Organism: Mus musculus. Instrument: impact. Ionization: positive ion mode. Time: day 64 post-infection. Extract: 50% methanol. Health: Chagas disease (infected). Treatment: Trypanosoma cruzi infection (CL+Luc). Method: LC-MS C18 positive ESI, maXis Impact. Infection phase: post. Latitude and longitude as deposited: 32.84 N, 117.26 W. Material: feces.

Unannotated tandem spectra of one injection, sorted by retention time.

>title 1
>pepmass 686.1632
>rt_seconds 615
"M/Z","RA"
"683.128","44"
"621.422","50"
"563.376","44"
"505.337","51"
"447.295","57"
"175.136","73"
"157.127","43"
"117.096","100"
"115.080","45"
"99.085","44"

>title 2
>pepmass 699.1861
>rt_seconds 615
"M/Z","RA"
"697.465","87"
"697.132","94"
"696.798","100"
"621.421","52"
"563.380","56"
"505.337","60"
"447.295","66"
"389.254","52"
"175.137","64"
"117.096","86"

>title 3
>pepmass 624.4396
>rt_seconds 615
"M/Z","RA"
"621.421","81"
"607.404","54"
"563.378","78"
"505.338","71"
"447.295","100"
"433.280","73"
"431.281","58"
"389.253","79"
"375.238","59"
"117.096","67"

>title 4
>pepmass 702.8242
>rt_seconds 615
"M/Z","RA"
"679.462","85"
"621.418","83"
"563.378","76"
"519.336","74"
"505.336","97"
"461.295","72"
"447.295","100"
"403.252","68"
"389.253","90"
"117.096","77"

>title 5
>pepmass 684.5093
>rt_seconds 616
"M/Z","RA"
"682.453","82"
"682.121","58"
"679.461","62"
"621.420","54"
"505.336","59"
"447.296","79"
"389.252","58"
"175.138","91"
"157.127","56"
"117.096","100"

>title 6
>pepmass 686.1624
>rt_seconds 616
"M/Z","RA"
"681.443","46"
"679.463","54"
"621.418","52"
"563.377","56"
"505.337","64"
"447.294","67"
"389.254","53"
"175.137","65"
"157.127","44"
"117.096","100"

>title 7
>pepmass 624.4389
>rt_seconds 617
"M/Z","RA"
"621.419","81"
"607.402","68"
"563.377","72"
"505.336","94"
"491.321","64"
"447.294","100"
"433.280","68"
"431.284","58"
"389.253","91"
"117.097","68"

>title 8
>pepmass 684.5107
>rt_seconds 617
"M/Z","RA"
"682.453","90"
"682.122","56"
"679.461","65"
"621.419","57"
"563.378","56"
"505.336","75"
"447.294","80"
"389.254","65"
"175.137","63"
"117.096","100"

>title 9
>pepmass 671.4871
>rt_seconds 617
"M/Z","RA"
"668.449","56"
"637.413","48"
"621.418","54"
"563.376","66"
"505.334","74"
"447.296","73"
"405.247","50"
"389.253","60"
"175.137","97"
"117.096","100"

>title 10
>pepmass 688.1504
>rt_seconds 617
"M/Z","RA"
"679.461","66"
"621.421","75"
"563.376","75"
"505.336","87"
"468.302","80"
"447.294","91"
"410.260","71"
"389.253","77"
"175.137","72"
"117.096","100"

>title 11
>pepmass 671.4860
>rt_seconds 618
"M/Z","RA"
"637.413","43"
"621.422","55"
"563.378","68"
"505.336","67"
"463.290","43"
"447.293","69"
"389.253","55"
"175.138","73"
"157.127","47"
"117.096","100"

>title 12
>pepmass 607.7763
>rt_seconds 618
"M/Z","RA"
"563.379","68"
"505.336","91"
"467.312","42"
"447.294","100"
"438.291","54"
"409.270","40"
"389.254","83"
"313.203","37"
"175.137","39"
"117.096","54"

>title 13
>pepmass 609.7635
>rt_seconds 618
"M/Z","RA"
"563.378","85"
"505.336","88"
"467.312","43"
"447.295","100"
"438.292","65"
"409.270","48"
"389.254","84"
"380.250","39"
"175.137","43"
"117.096","51"

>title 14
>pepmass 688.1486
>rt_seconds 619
"M/Z","RA"
"681.442","62"
"679.462","69"
"621.419","75"
"563.379","78"
"505.336","82"
"468.301","61"
"447.294","100"
"439.282","74"
"389.255","81"
"117.096","84"

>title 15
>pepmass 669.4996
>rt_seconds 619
"M/Z","RA"
"637.414","52"
"621.420","69"
"563.377","65"
"505.337","79"
"447.295","79"
"446.288","51"
"405.248","52"
"389.254","59"
"175.137","76"
"117.096","100"

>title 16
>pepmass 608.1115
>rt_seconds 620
"M/Z","RA"
"563.378","80"
"505.336","90"
"467.311","41"
"447.296","100"
"438.290","44"
"409.269","45"
"389.254","82"
"380.249","38"
"313.202","31"
"117.096","45"

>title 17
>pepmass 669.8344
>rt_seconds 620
"M/Z","RA"
"637.414","52"
"621.419","70"
"563.378","73"
"521.334","49"
"505.337","77"
"447.295","93"
"405.249","52"
"389.253","75"
"175.138","84"
"117.096","100"

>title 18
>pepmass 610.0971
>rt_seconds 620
"M/Z","RA"
"563.378","72"
"505.336","78"
"496.333","36"
"467.311","49"
"447.295","100"
"438.290","51"
"409.269","48"
"389.254","86"
"380.247","42"
"117.097","47"

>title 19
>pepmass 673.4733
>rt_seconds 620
"M/Z","RA"
"621.420","81"
"563.378","73"
"505.337","100"
"504.330","69"
"447.292","86"
"446.288","65"
"417.266","59"
"389.253","88"
"388.246","62"
"117.096","76"

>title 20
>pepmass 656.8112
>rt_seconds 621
"M/Z","RA"
"621.418","69"
"593.388","62"
"563.376","61"
"505.336","77"
"477.305","67"
"447.296","100"
"419.263","66"
"389.253","60"
"175.137","68"
"117.096","88"

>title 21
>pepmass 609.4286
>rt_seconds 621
"M/Z","RA"
"563.379","85"
"505.337","97"
"496.332","34"
"467.311","50"
"447.295","100"
"438.291","51"
"409.270","55"
"389.254","83"
"380.250","38"
"117.096","46"

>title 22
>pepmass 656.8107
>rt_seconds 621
"M/Z","RA"
"651.432","66"
"621.419","69"
"563.377","64"
"505.335","73"
"477.306","59"
"447.296","100"
"419.263","55"
"389.255","63"
"175.138","64"
"117.096","85"

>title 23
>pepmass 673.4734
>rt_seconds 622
"M/Z","RA"
"637.413","51"
"621.420","68"
"563.379","66"
"505.335","91"
"447.296","100"
"446.289","61"
"417.267","54"
"405.247","55"
"389.254","72"
"117.096","53"

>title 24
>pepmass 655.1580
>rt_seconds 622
"M/Z","RA"
"651.432","74"
"621.421","75"
"593.387","63"
"563.379","67"
"505.337","86"
"447.297","95"
"419.264","64"
"389.254","77"
"175.137","71"
"117.096","100"

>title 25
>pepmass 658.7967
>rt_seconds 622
"M/Z","RA"
"621.421","78"
"563.380","75"
"505.336","93"
"477.304","61"
"453.297","72"
"447.296","100"
"424.274","77"
"419.263","68"
"389.254","95"
"117.096","75"

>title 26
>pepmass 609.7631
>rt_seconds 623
"M/Z","RA"
"563.378","68"
"505.338","90"
"467.312","40"
"447.295","100"
"438.291","50"
"409.270","45"
"389.254","80"
"380.249","36"
"175.138","33"
"117.096","49"

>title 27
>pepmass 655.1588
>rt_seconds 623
"M/Z","RA"
"651.431","61"
"621.419","64"
"563.378","82"
"505.336","90"
"477.306","68"
"453.297","60"
"447.295","100"
"419.265","69"
"389.254","77"
"117.096","90"

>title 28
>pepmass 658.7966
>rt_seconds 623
"M/Z","RA"
"651.430","73"
"621.417","79"
"563.379","92"
"505.338","99"
"453.297","79"
"447.295","100"
"424.275","84"
"419.263","69"
"389.254","86"
"117.096","95"

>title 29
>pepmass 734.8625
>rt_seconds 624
"M/Z","RA"
"731.489","46"
"679.461","40"
"621.421","40"
"563.379","42"
"505.338","51"
"447.295","50"
"175.137","83"
"157.127","52"
"117.096","100"
"99.085","41"

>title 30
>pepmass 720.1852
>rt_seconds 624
"M/Z","RA"
"717.149","67"
"716.815","56"
"505.338","42"
"233.179","60"
"175.137","89"
"157.127","56"
"133.091","44"
"117.096","100"
"115.080","52"
"99.086","44"
